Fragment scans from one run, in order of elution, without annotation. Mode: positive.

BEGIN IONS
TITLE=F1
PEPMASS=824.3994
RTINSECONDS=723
70.0673 100
71.0706 4
72.0829 15
84.0467 7
86.0988 14
98.0625 4
101.0735 6
110.0739 9
115.0893 5
120.0835 15
136.0786 7
155.0848 5
169.1372 9
183.1531 8
197.1327 5
217.1380 5
226.1233 6
229.1593 14
230.1182 7
244.1341 6
END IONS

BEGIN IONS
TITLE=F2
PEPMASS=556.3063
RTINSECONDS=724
70.0672 100
71.0706 5
72.0829 23
84.0467 4
86.0987 22
101.0734 4
110.0738 5
116.0732 9
120.0835 14
136.0785 7
155.0847 4
169.1370 4
173.1321 6
183.1530 5
201.1275 4
205.1225 5
229.1592 17
230.1180 9
244.1339 6
END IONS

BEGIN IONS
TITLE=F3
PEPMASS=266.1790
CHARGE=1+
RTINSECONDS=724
57.0719 25
69.0721 18
70.0673 100
72.0830 32
81.0722 32
83.0879 29
86.0988 42
95.0880 33
97.1037 17
107.0882 17
116.0733 49
120.0836 18
132.1048 16
142.1257 24
163.1516 17
180.1785 29
205.1226 16
226.1848 34
229.1594 61
230.1182 32
244.1342 20
266.1780 15
END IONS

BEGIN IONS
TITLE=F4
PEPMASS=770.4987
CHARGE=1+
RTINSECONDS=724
70.0673 100
71.0706 4
72.0829 17
84.0467 7
86.0988 14
101.0735 6
110.0739 8
115.0893 5
120.0835 13
136.0786 5
155.0848 4
169.1372 7
183.1532 6
226.1232 5
229.1593 10
230.1182 6
244.1341 4
END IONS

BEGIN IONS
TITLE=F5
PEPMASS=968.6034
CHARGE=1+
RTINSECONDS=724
70.0674 100
72.0830 13
86.0988 16
110.0740 7
120.0837 16
126.0580 6
136.0788 8
155.0850 11
169.1373 9
183.1533 12
197.1329 9
201.1278 6
217.1383 13
226.1235 11
229.1596 24
230.1185 8
244.1344 9
245.1339 10
337.2304 7
383.2369 15
428.2229 6
473.2857 10
END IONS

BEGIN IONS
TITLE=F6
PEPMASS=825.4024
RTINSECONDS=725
70.0673 100
71.0706 4
72.0829 15
84.0467 7
86.0987 13
101.0735 6
110.0739 8
115.0893 5
120.0835 14
136.0786 7
155.0848 5
169.1371 9
183.1531 6
197.1326 5
217.1380 4
226.1232 6
229.1593 12
230.1182 6
244.1341 5
END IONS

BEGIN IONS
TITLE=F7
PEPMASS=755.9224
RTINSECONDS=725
70.0673 100
71.0706 4
72.0829 17
84.0467 6
86.0987 15
101.0734 6
110.0739 8
115.0893 5
120.0835 13
136.0786 6
155.0848 5
169.1371 9
183.1531 7
197.1326 4
226.1232 5
229.1593 13
230.1181 8
244.1340 6
END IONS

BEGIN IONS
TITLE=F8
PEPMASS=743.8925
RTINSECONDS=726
70.0673 100
71.0706 5
72.0829 17
84.0467 6
86.0987 15
101.0734 6
104.0554 4
110.0739 8
115.0892 5
120.0835 14
136.0786 6
155.0847 4
169.1371 7
183.1531 6
226.1232 5
229.1592 10
230.1181 6
244.1339 5
END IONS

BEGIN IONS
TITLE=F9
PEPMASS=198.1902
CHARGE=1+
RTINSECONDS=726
55.0561 16
57.0717 22
67.0562 22
69.0719 23
70.0671 39
81.0720 54
83.0877 45
86.0986 19
93.0722 21
95.0878 53
97.0671 14
97.1035 29
98.9776 43
107.0879 28
109.1036 21
116.0731 20
121.1037 21
163.1512 55
173.1362 14
180.1781 100
181.1622 22
198.1890 21
END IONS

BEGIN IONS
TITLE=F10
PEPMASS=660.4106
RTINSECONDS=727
70.0673 100
71.0706 4
72.0829 20
84.0467 5
86.0987 18
101.0734 6
110.0739 6
116.0733 5
120.0835 14
136.0786 5
155.0847 4
169.1371 6
183.1531 6
205.1225 5
226.1232 5
229.1592 10
230.1181 8
244.1340 6
END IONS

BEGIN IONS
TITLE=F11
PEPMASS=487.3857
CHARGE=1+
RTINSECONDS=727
70.0672 100
71.0706 5
72.0829 25
86.0987 25
89.0620 4
104.0553 4
110.0738 5
116.0732 12
120.0835 15
136.0785 8
155.0847 5
169.1370 5
173.1321 7
183.1530 6
201.1275 7
205.1225 8
215.1433 4
217.1379 4
229.1592 26
230.1180 16
244.1339 12
383.2359 5
END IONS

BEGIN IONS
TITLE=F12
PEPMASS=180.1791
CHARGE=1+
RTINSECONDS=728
55.0561 14
57.0718 24
67.0562 20
69.0719 20
70.0672 32
81.0720 47
83.0877 36
86.0986 16
93.0722 16
95.0878 46
97.1035 21
98.9777 100
107.0879 23
109.1036 25
116.0731 18
116.9884 12
121.1037 17
149.0263 13
163.1512 41
173.1362 12
175.1515 15
180.1781 83
END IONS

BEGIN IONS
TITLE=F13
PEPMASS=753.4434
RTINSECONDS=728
70.0673 100
71.0706 4
72.0829 17
84.0467 6
86.0988 16
101.0735 6
110.0739 7
115.0893 4
120.0836 12
136.0786 5
155.0848 4
169.1372 7
183.1532 6
226.1233 4
229.1594 9
230.1183 7
244.1341 4
END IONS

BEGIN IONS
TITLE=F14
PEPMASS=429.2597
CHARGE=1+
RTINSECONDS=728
70.0673 100
71.0706 5
72.0829 25
86.0987 29
89.0620 5
104.0554 5
116.0733 15
118.0890 4
120.0835 15
136.0786 7
169.1371 5
173.1321 7
183.1531 5
197.1326 4
201.1276 7
205.1225 10
215.1434 5
229.1593 29
230.1181 21
244.1340 16
344.1880 4
383.2360 5
END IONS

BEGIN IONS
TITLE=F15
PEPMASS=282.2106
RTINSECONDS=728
57.0719 16
70.0673 100
72.0829 30
81.0722 11
83.0878 9
86.0988 42
89.0621 8
95.0880 11
116.0733 41
118.0890 9
120.0835 18
132.1048 15
136.0786 8
180.1785 11
201.1275 13
205.1226 23
215.1435 9
226.1848 24
229.1593 65
230.1182 46
244.1341 31
266.1780 33
END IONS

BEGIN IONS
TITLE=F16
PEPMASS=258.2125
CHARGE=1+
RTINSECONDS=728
55.0561 25
57.0717 31
67.0562 29
69.0719 33
70.0672 87
72.0828 31
81.0720 66
83.0877 61
86.0986 38
93.0722 27
95.0878 68
97.1035 39
107.0879 35
109.1036 23
116.0731 38
121.1037 29
163.1513 49
180.1782 89
208.1736 61
226.1843 100
229.1589 54
230.1177 35
END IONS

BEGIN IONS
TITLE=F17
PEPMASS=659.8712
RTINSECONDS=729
70.0673 100
71.0706 5
72.0829 20
84.0467 5
86.0987 19
101.0734 6
104.0554 4
110.0739 6
115.0892 4
116.0733 5
120.0835 15
136.0786 6
155.0847 4
169.1371 6
183.1531 7
205.1225 5
226.1232 5
229.1592 11
230.1181 9
244.1339 7
END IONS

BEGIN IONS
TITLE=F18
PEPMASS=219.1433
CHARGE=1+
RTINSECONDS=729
55.0561 27
57.0718 49
67.0563 37
69.0720 39
70.0672 81
72.0829 28
81.0721 80
83.0878 75
86.0987 39
93.0723 29
95.0879 100
97.0672 22
97.1036 45
98.9778 26
107.0880 36
109.1037 45
116.0732 37
121.1038 26
163.1514 49
175.1517 24
180.1783 77
208.1736 71
END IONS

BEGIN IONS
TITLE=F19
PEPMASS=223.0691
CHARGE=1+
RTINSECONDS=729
55.0561 25
57.0718 54
67.0562 36
69.0719 38
70.0672 83
72.0828 28
81.0721 79
83.0877 72
86.0986 39
93.0722 29
95.0878 95
97.1035 45
98.9777 28
107.0880 39
109.1036 50
116.0731 47
121.1038 33
163.1513 61
175.1516 31
180.1782 100
181.1623 25
208.1736 84
END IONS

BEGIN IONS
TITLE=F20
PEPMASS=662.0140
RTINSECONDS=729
70.0673 100
71.0706 4
72.0829 20
84.0467 5
86.0987 19
101.0734 6
104.0553 4
110.0738 6
116.0733 5
120.0835 14
136.0785 5
155.0847 4
169.1371 6
183.1530 7
197.1325 4
205.1225 5
217.1379 4
226.1231 5
229.1592 11
230.1181 10
244.1339 8
END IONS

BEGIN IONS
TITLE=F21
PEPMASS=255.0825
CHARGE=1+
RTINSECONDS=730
55.0562 18
57.0719 40
67.0564 23
69.0720 24
70.0673 100
72.0829 32
81.0722 44
83.0878 38
86.0988 42
95.0880 61
97.1037 24
107.0881 18
109.1038 27
116.0733 44
180.1785 30
205.1225 18
225.0475 65
226.1848 38
227.0861 18
229.1593 51
230.1182 35
244.1340 20
END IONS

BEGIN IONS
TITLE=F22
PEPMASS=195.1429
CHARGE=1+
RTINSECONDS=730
57.0718 50
67.0562 27
69.0719 28
70.0672 61
81.0720 54
83.0877 51
86.0986 31
93.0722 22
95.0878 84
97.1035 34
98.9777 100
107.0880 25
109.1036 55
116.0731 41
116.9884 20
119.0881 18
121.1038 21
133.1038 20
163.1513 27
175.1516 53
180.1782 47
193.1625 29
END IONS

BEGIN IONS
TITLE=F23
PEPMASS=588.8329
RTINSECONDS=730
70.0672 100
71.0706 4
72.0829 23
84.0467 4
86.0987 21
101.0734 4
110.0738 5
116.0732 7
120.0835 13
136.0785 6
155.0847 5
169.1371 5
173.1321 6
183.1530 5
201.1275 4
205.1224 4
229.1592 14
230.1180 10
244.1339 7
END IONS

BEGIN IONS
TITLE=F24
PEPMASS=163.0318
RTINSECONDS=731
57.0718 26
67.0562 11
69.0719 14
70.0672 22
81.0720 20
83.0877 19
86.0986 11
93.0722 9
95.0879 37
97.1035 14
98.9777 100
107.0880 10
109.1036 29
116.0731 19
116.9884 24
119.0881 10
121.1038 9
131.0882 9
132.1046 9
133.1038 10
135.1195 8
149.0263 30
END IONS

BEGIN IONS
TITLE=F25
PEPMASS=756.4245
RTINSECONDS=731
70.0673 100
71.0707 4
72.0829 18
84.0468 6
86.0988 15
101.0735 5
110.0740 7
115.0893 4
120.0836 12
169.1372 6
183.1532 5
229.1594 7
230.1182 6
END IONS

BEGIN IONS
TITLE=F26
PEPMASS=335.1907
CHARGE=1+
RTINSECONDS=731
57.0719 10
70.0673 100
72.0830 29
86.0988 33
89.0621 7
116.0734 31
118.0891 6
120.0836 15
132.1049 8
133.0889 5
136.0787 8
173.1322 12
201.1277 16
205.1227 15
215.1435 6
229.1595 43
230.1183 31
230.1630 5
244.1342 19
245.1184 6
300.1977 9
335.1894 7
END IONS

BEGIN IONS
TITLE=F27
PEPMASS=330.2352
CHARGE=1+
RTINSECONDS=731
57.0719 11
70.0673 100
72.0829 30
86.0988 33
89.0621 7
104.0555 5
116.0734 33
118.0890 7
120.0836 14
132.1049 8
136.0786 8
173.1322 12
201.1277 17
205.1227 15
215.1435 7
227.1075 5
229.1594 47
230.1183 32
230.1629 5
244.1342 21
245.1183 6
300.1977 10
END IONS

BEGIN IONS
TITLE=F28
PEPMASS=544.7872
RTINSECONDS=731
70.0672 100
71.0705 4
72.0828 24
86.0986 22
101.0733 4
110.0738 4
116.0732 9
120.0834 12
136.0784 7
155.0846 5
169.1369 5
173.1319 9
183.1529 6
201.1273 7
205.1223 5
217.1377 4
229.1590 18
230.1179 12
244.1338 8
END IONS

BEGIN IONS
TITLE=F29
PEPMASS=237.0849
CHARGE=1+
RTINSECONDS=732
55.0561 12
57.0718 65
67.0563 19
69.0720 18
70.0672 70
72.0829 22
81.0721 32
83.0878 28
86.0987 30
95.0879 57
97.1036 18
109.1037 32
116.0732 37
132.1047 13
175.1517 20
223.0680 19
225.0473 100
226.0471 14
227.0266 14
229.1590 28
230.1179 18
237.0838 14
END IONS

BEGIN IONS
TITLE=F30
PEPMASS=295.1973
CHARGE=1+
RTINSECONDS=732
57.0718 44
70.0673 100
72.0829 33
86.0988 36
89.0621 7
116.0733 42
118.0890 8
120.0835 15
132.1048 12
136.0786 8
165.1310 8
173.1321 14
201.1276 21
205.1226 20
215.1434 8
225.0476 7
227.0862 11
229.1593 55
230.1182 37
244.1341 21
250.1827 8
255.0815 7
END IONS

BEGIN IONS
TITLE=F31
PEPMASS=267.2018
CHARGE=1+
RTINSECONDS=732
57.0719 74
67.0564 17
69.0720 15
70.0673 100
72.0829 31
81.0722 25
83.0879 21
86.0988 39
95.0880 43
109.1038 24
116.0733 48
120.0836 15
132.1048 17
165.1310 15
201.1276 17
225.0476 20
226.0473 20
227.0445 15
229.1593 47
230.1182 32
237.0841 19
244.1341 21
END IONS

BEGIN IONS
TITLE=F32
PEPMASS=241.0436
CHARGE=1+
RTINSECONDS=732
57.0718 48
67.0563 13
69.0719 11
70.0672 48
72.0828 15
81.0721 20
83.0877 17
86.0987 20
95.0879 36
97.1035 11
109.1037 20
116.0732 25
132.1046 10
165.1307 11
175.1517 14
223.0680 19
225.0473 100
226.0471 15
227.0265 14
229.1590 24
230.1179 15
237.0837 12
END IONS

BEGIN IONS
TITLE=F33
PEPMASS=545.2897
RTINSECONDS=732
70.0674 100
72.0830 24
86.0988 22
116.0734 10
120.0837 14
136.0788 7
155.0849 6
169.1373 5
173.1324 12
183.1533 6
197.1328 5
201.1278 10
205.1228 6
217.1383 6
227.1076 5
229.1596 25
230.1185 15
244.1344 11
245.1340 5
344.1886 6
383.2368 7
473.2854 5
END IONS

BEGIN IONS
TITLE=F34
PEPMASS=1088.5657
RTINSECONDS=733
86.0988 32
120.0837 35
136.0788 22
155.0850 45
173.1324 19
183.1534 31
201.1279 35
217.1383 39
226.1236 22
229.1597 100
244.1344 16
245.1338 29
286.1822 25
300.1982 19
337.2305 27
360.1994 17
365.2260 20
383.2371 90
384.2403 17
473.2857 21
527.2935 16
627.3633 31
END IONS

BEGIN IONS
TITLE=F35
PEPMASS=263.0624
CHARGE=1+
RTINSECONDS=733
57.0718 69
67.0563 13
70.0672 72
72.0829 25
81.0721 21
83.0878 17
86.0987 29
95.0879 37
109.1037 20
116.0732 33
165.1308 17
175.1517 12
201.1274 16
223.0681 17
225.0474 100
226.0472 27
227.0266 19
227.0442 13
229.1591 39
230.1180 23
237.0838 19
244.1338 15
END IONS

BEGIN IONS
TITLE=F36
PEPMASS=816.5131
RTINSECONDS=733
70.0673 100
71.0706 4
72.0829 17
84.0467 7
86.0988 14
98.0625 4
101.0735 6
110.0739 8
115.0893 5
120.0835 14
136.0786 5
155.0848 5
169.1371 8
183.1531 6
197.1326 7
217.1380 5
226.1232 6
229.1593 11
230.1182 7
244.1341 5
383.2361 5
473.2845 5
END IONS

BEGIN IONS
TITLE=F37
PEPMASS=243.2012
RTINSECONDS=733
57.0717 44
67.0562 11
69.0719 10
70.0672 40
72.0828 14
81.0720 18
83.0877 16
86.0986 17
95.0878 34
97.1035 10
109.1036 20
116.0731 20
165.1306 12
175.1516 15
223.0679 19
225.0471 100
226.0470 18
227.0264 15
227.0441 11
229.1588 22
230.1177 13
237.0835 15
END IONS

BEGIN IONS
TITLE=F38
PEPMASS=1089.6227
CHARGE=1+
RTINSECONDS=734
86.0989 27
120.0837 33
136.0788 21
155.0850 42
169.1374 15
173.1325 20
183.1534 31
201.1279 35
217.1384 38
226.1236 20
229.1597 100
245.1339 29
263.1449 16
286.1823 26
300.1983 18
337.2306 24
360.1995 17
365.2262 18
383.2371 87
384.2402 17
473.2856 20
627.3635 29
END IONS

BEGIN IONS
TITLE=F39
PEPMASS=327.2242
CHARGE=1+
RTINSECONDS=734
57.0719 20
70.0673 100
71.0707 4
72.0830 33
86.0988 33
89.0621 6
116.0734 29
118.0891 6
120.0836 15
132.1049 8
136.0787 7
173.1323 16
201.1277 23
205.1227 12
215.1436 7
227.1075 5
229.1595 45
230.1184 24
230.1631 5
244.1343 17
245.1183 7
300.1977 14
END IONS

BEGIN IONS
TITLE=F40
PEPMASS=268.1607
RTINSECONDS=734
57.0718 85
67.0563 16
70.0673 100
72.0829 34
81.0721 25
83.0878 19
86.0987 40
95.0880 41
109.1038 22
116.0733 43
120.0835 16
132.1048 17
165.1309 19
173.1320 14
201.1275 20
223.0682 18
225.0475 28
227.0444 21
229.1592 49
230.1181 30
237.0840 33
244.1340 20
END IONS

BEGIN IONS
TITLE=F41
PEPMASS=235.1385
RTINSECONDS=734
57.0718 36
67.0562 9
69.0719 9
70.0672 33
72.0828 12
81.0720 15
83.0877 14
86.0986 14
95.0878 28
97.1035 8
109.1036 17
116.0731 17
131.0882 8
165.1307 9
175.1516 12
223.0679 20
225.0471 100
226.0470 16
227.0265 15
227.0441 9
229.1588 17
230.1178 9
END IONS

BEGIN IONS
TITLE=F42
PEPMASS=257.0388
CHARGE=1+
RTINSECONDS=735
57.0718 23
70.0672 34
72.0828 13
81.0720 10
83.0877 8
86.0986 14
95.0878 17
109.1036 10
116.0731 15
173.1318 7
201.1273 9
205.1222 6
209.0157 8
223.0679 17
225.0472 100
226.0472 17
227.0264 16
227.0439 11
229.1588 20
230.1178 11
237.0836 14
244.1336 6
END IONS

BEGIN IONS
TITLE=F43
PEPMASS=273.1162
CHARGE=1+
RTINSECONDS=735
57.0718 59
70.0673 100
72.0829 34
86.0988 40
95.0880 11
116.0733 39
120.0835 16
131.0884 11
132.1048 16
165.1309 11
173.1320 15
201.1275 22
205.1225 14
223.0682 19
225.0475 22
227.0269 9
229.1593 51
230.1182 27
237.0840 38
244.1340 19
245.1182 9
250.1826 10
END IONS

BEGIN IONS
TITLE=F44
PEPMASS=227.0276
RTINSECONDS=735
55.0562 8
57.0719 40
67.0564 12
69.0721 12
70.0673 43
72.0830 15
81.0722 20
83.0879 17
86.0988 18
93.0724 7
95.0881 34
97.1037 10
98.9779 8
109.1039 18
116.0734 18
131.0885 12
132.1049 7
133.1042 7
175.1519 11
223.0680 18
225.0473 100
227.0265 12
END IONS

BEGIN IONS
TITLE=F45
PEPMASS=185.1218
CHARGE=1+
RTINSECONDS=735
57.0718 51
67.0562 18
69.0355 16
69.0719 22
70.0672 46
72.0828 15
81.0720 37
83.0877 31
86.0986 21
93.0722 12
95.0878 59
97.1035 20
98.9777 100
109.1036 39
116.0731 24
116.9884 15
119.0881 14
131.0882 48
132.1046 12
133.1038 16
165.1306 11
175.1516 45
END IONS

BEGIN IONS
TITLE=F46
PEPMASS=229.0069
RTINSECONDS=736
57.0718 16
67.0562 6
69.0719 6
70.0672 21
72.0828 7
81.0721 9
83.0877 8
86.0986 9
95.0879 17
97.1035 5
98.9777 5
109.1037 11
116.0732 12
131.0882 8
175.1517 9
193.1626 4
209.0157 7
223.0679 21
225.0472 100
226.0471 16
227.0265 14
227.0440 9
END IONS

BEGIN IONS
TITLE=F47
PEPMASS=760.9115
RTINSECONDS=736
70.0672 100
71.0705 4
72.0829 19
84.0467 7
86.0987 17
101.0734 6
110.0738 7
115.0892 5
120.0835 14
136.0785 4
155.0847 5
169.1370 8
183.1530 6
197.1325 5
217.1379 5
226.1231 6
227.1072 4
229.1592 11
230.1180 8
244.1339 5
245.1334 4
383.2360 6
END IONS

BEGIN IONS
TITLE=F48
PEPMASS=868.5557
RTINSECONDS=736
70.0673 100
72.0830 14
84.0468 6
86.0988 16
101.0735 5
110.0740 5
120.0836 15
136.0787 6
155.0849 7
169.1373 7
183.1533 8
197.1328 9
201.1277 5
217.1382 9
226.1234 6
227.1075 5
229.1595 16
230.1184 9
244.1343 7
245.1337 7
383.2366 10
473.2850 5
END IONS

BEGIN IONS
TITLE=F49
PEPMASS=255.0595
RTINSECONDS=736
57.0718 10
70.0673 26
72.0829 9
73.0489 5
81.0721 6
83.0878 5
86.0987 10
95.0880 10
109.1038 6
116.0733 11
120.0835 5
173.1320 4
201.1275 6
209.0159 7
223.0682 19
225.0474 100
226.0472 12
227.0267 15
227.0443 8
229.1591 14
230.1180 7
237.0839 12
END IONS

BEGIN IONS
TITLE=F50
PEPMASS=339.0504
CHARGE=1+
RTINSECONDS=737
57.0719 6
70.0673 100
72.0830 33
86.0988 33
89.0621 6
116.0734 26
118.0891 6
120.0836 17
132.1049 8
136.0787 8
173.1323 15
201.1277 21
205.1227 17
215.1436 7
227.1075 5
229.1595 56
230.1184 29
230.1631 6
244.1342 18
245.1184 12
300.1978 13
323.1776 5
END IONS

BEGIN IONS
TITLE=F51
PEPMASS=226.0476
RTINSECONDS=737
57.0718 39
67.0563 15
69.0719 15
70.0672 73
72.0828 27
81.0721 26
83.0877 22
86.0986 34
95.0879 45
97.1035 15
98.9777 16
109.1036 31
116.0732 43
120.0834 15
131.0882 20
132.1046 17
175.1517 23
201.1272 17
209.0157 25
223.0680 100
224.0679 16
226.0474 79
END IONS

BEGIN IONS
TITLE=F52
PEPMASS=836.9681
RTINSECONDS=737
70.0673 100
71.0706 4
72.0829 12
84.0467 5
86.0988 15
101.0735 4
110.0740 5
120.0836 12
136.0787 5
155.0849 6
169.1372 12
183.1532 7
197.1328 6
217.1381 6
226.1234 5
229.1595 15
230.1183 7
244.1342 6
245.1183 5
245.1337 5
383.2365 6
END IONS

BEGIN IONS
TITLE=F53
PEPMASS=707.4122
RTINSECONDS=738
70.0672 100
71.0706 5
72.0829 18
84.0467 6
86.0987 16
101.0734 5
110.0738 6
115.0892 4
120.0835 13
169.1370 8
183.1530 5
226.1231 5
229.1591 11
230.1180 7
244.1339 6
END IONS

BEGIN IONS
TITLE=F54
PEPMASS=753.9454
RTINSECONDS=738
70.0673 100
71.0706 4
72.0829 16
84.0467 6
86.0987 16
101.0734 5
110.0739 6
120.0835 11
155.0848 4
169.1371 10
183.1531 5
226.1232 4
229.1593 10
230.1181 6
244.1340 4
END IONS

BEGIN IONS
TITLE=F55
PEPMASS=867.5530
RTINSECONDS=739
70.0673 100
72.0830 14
84.0468 6
86.0988 17
101.0735 5
110.0740 6
115.0894 5
120.0837 14
126.0579 5
136.0787 6
155.0849 7
169.1373 5
183.1533 9
197.1328 5
217.1382 7
226.1234 7
229.1595 12
230.1184 8
244.1343 7
245.1185 7
245.1338 5
383.2367 7
END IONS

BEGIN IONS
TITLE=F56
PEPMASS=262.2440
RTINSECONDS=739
57.0719 9
70.0673 27
72.0830 9
73.0490 4
86.0988 12
95.0880 5
116.0733 13
120.0836 5
205.1226 5
209.0161 6
223.0683 17
225.0476 100
226.0475 14
227.0269 17
227.0445 12
229.0061 5
229.1593 24
230.1182 10
237.0841 13
244.1340 7
245.1182 5
END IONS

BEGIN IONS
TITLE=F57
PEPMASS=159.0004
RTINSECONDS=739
57.0718 16
67.0563 4
69.0720 6
70.0672 12
72.0829 4
81.0721 8
83.0878 6
86.0987 7
95.0880 12
98.9778 100
101.0108 5
107.0881 5
109.1037 10
116.0732 11
116.9885 23
131.0883 7
132.1047 4
132.9611 4
149.0264 28
155.1098 5
158.9998 5
END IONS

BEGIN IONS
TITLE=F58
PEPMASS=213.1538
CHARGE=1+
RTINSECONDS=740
57.0718 78
69.0720 20
70.0672 100
72.0829 37
81.0721 28
83.0878 27
86.0987 51
95.0879 43
98.9778 52
109.1038 33
116.0733 68
120.0835 19
121.1039 17
132.1048 23
149.0265 19
149.0629 19
155.1098 24
175.1518 18
205.1223 24
207.0361 18
209.0160 19
209.1580 21
END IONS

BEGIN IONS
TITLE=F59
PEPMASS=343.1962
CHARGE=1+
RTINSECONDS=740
57.0719 9
70.0674 100
72.0830 32
86.0988 35
89.0622 7
116.0734 27
118.0891 7
120.0837 17
132.1049 6
136.0788 8
173.1322 7
183.1534 6
201.1278 10
205.1228 19
215.1437 9
229.1596 70
230.1185 30
230.1631 8
244.1344 23
245.1185 18
300.1980 6
323.1777 6
END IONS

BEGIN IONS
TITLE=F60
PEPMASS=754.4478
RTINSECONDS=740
70.0673 100
71.0706 4
72.0829 14
84.0467 5
86.0988 15
101.0735 4
110.0740 5
120.0836 9
169.1372 11
183.1532 5
229.1594 9
230.1182 4
END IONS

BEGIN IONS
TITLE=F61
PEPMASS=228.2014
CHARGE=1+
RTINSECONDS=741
57.0719 17
70.0673 23
72.0830 8
81.0722 5
83.0879 7
86.0988 10
95.0880 7
98.9779 7
109.1039 5
116.0734 14
120.0836 4
149.0630 5
155.1100 5
209.1581 5
217.1272 4
223.0683 21
225.0476 100
226.0474 16
END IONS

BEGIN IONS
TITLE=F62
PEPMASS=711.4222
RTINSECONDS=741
70.0673 100
71.0706 4
72.0829 16
84.0467 5
86.0987 16
101.0735 5
110.0739 5
120.0835 11
169.1371 11
183.1531 6
226.1232 4
229.1593 12
230.1182 6
244.1340 5
245.1180 5
END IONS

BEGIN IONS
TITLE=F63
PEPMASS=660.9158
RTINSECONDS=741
70.0673 100
71.0706 4
72.0829 19
84.0467 5
86.0987 17
101.0734 5
110.0739 5
115.0893 4
116.0733 4
120.0835 12
155.0848 4
169.1371 10
183.1531 7
205.1225 4
226.1232 5
229.1593 14
230.1181 7
244.1340 7
245.1182 7
END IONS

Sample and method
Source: Buttiauxella noackiae
Mass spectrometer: Q Exactive
Preparation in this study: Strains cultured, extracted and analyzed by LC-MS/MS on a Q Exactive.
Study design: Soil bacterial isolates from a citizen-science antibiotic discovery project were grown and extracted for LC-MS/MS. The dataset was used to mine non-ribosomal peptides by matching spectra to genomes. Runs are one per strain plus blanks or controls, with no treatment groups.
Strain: NSW 11
Project: Tiny Earth JGI strains Batch 1
Keywords: Tiny Earth, JGI, Antibiotic Discovery
